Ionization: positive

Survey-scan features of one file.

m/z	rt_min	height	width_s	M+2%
1069.493	17.09	2.3e1	6	-
553.544	17.10	6.0e1	8	-
692.680	17.10	5.4e1	2	-
670.615	17.10	5.2e1	6	-
645.610	17.10	4.6e1	5	-
482.460	17.10	3.6e1	4	-
1232.498	17.10	2.1e1	3	-
661.629	17.11	5.7e1	4	-
903.729	17.11	5.6e1	5	-
732.700	17.11	5.1e1	3	-
629.568	17.11	5.0e1	5	-
528.547	17.11	3.0e1	5	-
514.516	17.11	3.0e1	4	-
748.733	17.11	2.7e1	4	-
672.637	17.12	6.5e1	3	-
413.268	17.12	6.4e1	22	-
666.688	17.12	6.4e1	6	-
546.493	17.12	6.0e1	11	-
634.860	17.12	3.9e1	5	-
671.626	17.12	3.7e1	5	-
728.689	17.12	3.6e1	6	-
744.725	17.12	3.2e1	4	-
103.954	17.12	1.7e1	4	-
631.589	17.12	6.5e1	8	-
647.617	17.12	5.6e1	5	-
498.501	17.12	4.7e1	4	-
686.646	17.13	6.4e1	21	-
566.882	17.13	4.9e1	3	-
555.562	17.13	4.2e1	7	-
691.667	17.13	3.5e1	5	-
480.445	17.13	3.1e1	7	-
688.670	17.14	6.5e1	2	-
643.577	17.14	5.2e1	14	-
680.690	17.14	4.7e1	6	-
716.700	17.14	4.0e1	6	-
634.872	17.14	3.9e1	4	-
559.488	17.14	3.8e1	7	-
469.921	17.14	3.4e1	4	-
867.409	17.14	2.2e1	4	-
513.505	17.14	2.0e1	3	-
551.528	17.15	6.5e1	18	-
704.699	17.15	6.3e1	5	-
586.527	17.15	5.4e1	9	-
549.510	17.15	5.1e1	10	-
495.448	17.15	2.7e1	3	-
490.434	17.15	2.1e1	4	-
491.428	17.15	2.0e1	4	-
341.265	17.15	2.0e1	4	-
570.582	17.16	4.4e1	12	-
525.516	17.16	4.4e1	8	-
696.657	17.16	3.1e1	4	-
544.486	17.17	3.7e1	9	-
571.475	17.17	3.6e1	3	-
518.457	17.17	3.2e1	6	-
514.528	17.17	2.6e1	3	-
649.632	17.17	6.2e1	10	-
539.524	17.17	5.7e1	11	-
584.590	17.17	5.3e1	4	-
589.535	17.17	5.2e1	11	-
498.494	17.17	4.8e1	4	-
556.571	17.17	4.4e1	5	-
494.461	17.17	3.7e1	21	-
906.804	17.17	3.1e1	5	-
454.424	17.17	1.7e1	6	-
243.936	17.17	1.4e1	5	-
572.513	17.18	5.6e1	14	-
569.569	17.18	5.5e1	18	-
549.499	17.18	4.6e1	8	-
496.475	17.18	4.4e1	7	-
547.490	17.18	4.2e1	16	-
627.552	17.18	3.6e1	6	-
509.485	17.18	3.4e1	5	-
516.444	17.18	2.4e1	4	-
589.548	17.19	6.1e1	5	-
651.645	17.19	6.0e1	5	-
542.558	17.19	3.9e1	5	-
528.535	17.19	3.8e1	5	-
441.294	17.19	3.6e1	16	-
738.682	17.19	2.8e1	10	-
468.445	17.19	2.5e1	4	-
809.842	17.19	2.1e1	4	-
569.579	17.20	5.0e1	7	-
679.669	17.20	4.1e1	4	-
689.661	17.20	3.8e1	9	-
537.903	17.20	2.6e1	4	-
903.732	17.21	5.7e1	3	-
634.869	17.21	5.2e1	2	-
611.627	17.21	5.2e1	5	-
682.622	17.21	4.3e1	4	-
613.540	17.21	4.1e1	5	-
657.584	17.21	4.1e1	3	-
492.446	17.21	2.8e1	18	-
870.780	17.21	2.6e1	9	-
520.479	17.22	5.8e1	19	-
539.543	17.22	5.5e1	4	-
663.665	17.22	4.8e1	5	-
629.561	17.22	4.7e1	4	-
619.584	17.23	6.8e1	5	-
510.496	17.23	6.5e1	15	-
526.525	17.23	6.4e1	9	-
